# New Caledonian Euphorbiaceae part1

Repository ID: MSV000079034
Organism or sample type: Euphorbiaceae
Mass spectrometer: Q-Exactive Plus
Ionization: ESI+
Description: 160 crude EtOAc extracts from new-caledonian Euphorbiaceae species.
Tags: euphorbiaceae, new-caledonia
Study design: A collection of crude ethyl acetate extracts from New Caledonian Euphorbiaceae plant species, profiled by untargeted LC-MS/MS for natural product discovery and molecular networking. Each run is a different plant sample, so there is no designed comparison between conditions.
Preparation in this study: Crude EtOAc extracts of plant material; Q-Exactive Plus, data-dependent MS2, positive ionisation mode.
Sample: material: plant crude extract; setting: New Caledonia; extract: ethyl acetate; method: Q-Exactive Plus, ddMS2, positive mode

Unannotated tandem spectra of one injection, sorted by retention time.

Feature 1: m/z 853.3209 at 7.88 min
vs >70%: [121.0289]
m 10-30%: [105.0341, 231.0576, 243.0577, 245.0370, 259.0526, 271.0526]
w <10%: [65.0393, 81.0706, 93.0707, 95.0499, 95.0860, 107.0860, 109.1017, 121.1017, 122.0320, 177.1646, 179.0862, 195.0813, 195.1747, 196.0890, 197.0964, 208.0886, 219.0579, 225.0916, 229.0421, 235.0528, 246.0437, 247.0527, 260.0567, 261.0684, 263.0470, 264.0546, 287.0478, 289.0619, 299.0479]

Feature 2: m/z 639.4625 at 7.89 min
vs >70%: [639.4611]
s 30-70%: [621.4501]
m 10-30%: [283.2634]
w <10%: [55.0550, 57.0707, 60.0451, 67.0550, 71.0863, 81.0706, 83.0862, 93.0705, 95.0862, 97.1019, 107.0863, 109.1017, 119.0861, 121.1017, 133.1015, 135.1173, 255.2322, 283.2949, 311.2960, 355.1516, 622.4521]

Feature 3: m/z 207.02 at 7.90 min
vs >70%: [115.9644]
m 10-30%: [133.9748, 191.0703]
w <10%: [116.9733, 142.9750, 156.9909, 176.0833, 184.0017, 192.0743]

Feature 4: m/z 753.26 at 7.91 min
vs >70%: [105.0339]
s 30-70%: [83.0860, 95.0860, 109.1015, 280.9936]
m 10-30%: [55.0549, 67.0549, 69.0704, 81.0704, 97.1016, 123.1170, 179.1793, 267.0156, 279.0200, 295.0099, 307.0107]
w <10%: [57.0706, 69.0340, 93.0702, 95.0494, 101.0715, 106.0373, 107.0858, 119.0858, 121.1012, 196.0876, 197.1905, 203.1066, 242.0497, 271.0099, 280.0018, 281.9988, 283.0099, 293.0133, 297.0264, 323.0059]

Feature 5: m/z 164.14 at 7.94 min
vs >70%: [164.1438]
s 30-70%: [113.9642]
m 10-30%: [72.9379, 131.9746]
w <10%: [90.9483, 99.9486, 115.9433, 122.0717, 133.9539]

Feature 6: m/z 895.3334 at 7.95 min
vs >70%: [121.0289]
s 30-70%: [105.0341]
m 10-30%: [243.0578, 245.0371, 271.0528, 299.0479]
w <10%: [65.0393, 81.0707, 93.0705, 95.0497, 95.0862, 107.0862, 109.1018, 121.1017, 122.0322, 135.1174, 177.1639, 179.0852, 195.1750, 207.0811, 208.0890, 225.0912, 229.0417, 231.0576, 235.0764, 236.0833, 246.0429, 247.0522, 253.0868, 259.0526, 261.0678, 272.0570, 281.0815, 287.0479, 289.0633, 317.0586]

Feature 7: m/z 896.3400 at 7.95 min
vs >70%: [121.0289]
s 30-70%: [105.0341]
m 10-30%: [243.0578, 245.0360, 271.0528]
w <10%: [65.0394, 81.0706, 83.0862, 93.0706, 95.0497, 95.0862, 106.0376, 107.0862, 121.1016, 122.0322, 177.1642, 179.0856, 195.1749, 207.0808, 208.0885, 225.0915, 229.0415, 235.0756, 236.0830, 244.0615, 246.0417, 247.0317, 253.0860, 259.0533, 272.0562, 273.0490, 287.0466, 289.0658, 299.0477, 300.0514, 301.0440]

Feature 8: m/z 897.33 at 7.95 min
vs >70%: [121.0289]
s 30-70%: [105.0341]
m 10-30%: [122.0322, 247.0331, 271.0527, 273.0496]
w <10%: [65.0393, 81.0706, 93.0705, 95.0499, 95.0862, 101.0239, 106.0374, 107.0860, 109.1020, 121.1016, 177.1642, 179.0855, 195.1749, 207.0816, 208.0885, 225.0915, 235.0752, 236.0829, 243.0581, 244.0621, 245.0360, 245.0556, 246.0393, 248.0380, 253.0870, 261.0481, 272.0565, 299.0477, 300.0518, 301.0446]

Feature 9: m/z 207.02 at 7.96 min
vs >70%: [115.9644]
m 10-30%: [133.9749, 176.0834, 191.0705]
w <10%: [116.9734, 165.9908, 184.0019, 192.0747]

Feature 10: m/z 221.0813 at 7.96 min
vs >70%: [133.0651, 193.0862]
s 30-70%: [178.0627, 206.0577, 221.0809]
m 10-30%: [161.0599, 162.0677, 163.0392, 191.0342]
w <10%: [79.0550, 91.0548, 95.0859, 103.0546, 105.0703, 115.0546, 118.0417, 131.0494, 134.0681, 135.0443, 146.0365, 147.0446, 148.0519, 149.0601, 150.0676, 160.0521, 163.0727, 165.0913, 174.0316, 176.0474, 177.0547, 179.0661, 188.0471, 189.0548, 192.0415, 194.0900, 207.0645]

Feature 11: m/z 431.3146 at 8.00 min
vs >70%: [311.2948]
s 30-70%: [57.0707, 69.0705, 71.0862, 81.0705, 83.0862, 95.0860, 107.0860, 109.1016, 121.1014, 151.0760, 165.0912, 167.0706, 312.2993, 431.3141]
m 10-30%: [55.0550, 67.0549, 85.1017, 93.0704, 97.1017, 105.0703, 119.0858, 123.1171, 133.1013, 135.1171, 147.1173, 149.1327, 159.1170, 164.0837, 165.0541, 166.0952, 191.1068]
w <10%: [111.0808, 150.0674, 173.1323, 414.3433]

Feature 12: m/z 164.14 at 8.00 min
vs >70%: [164.1436]
s 30-70%: [113.9641]
m 10-30%: [72.9378, 131.9745]
w <10%: [90.9483, 99.9487, 115.9434, 122.0717, 135.1044, 154.9903]
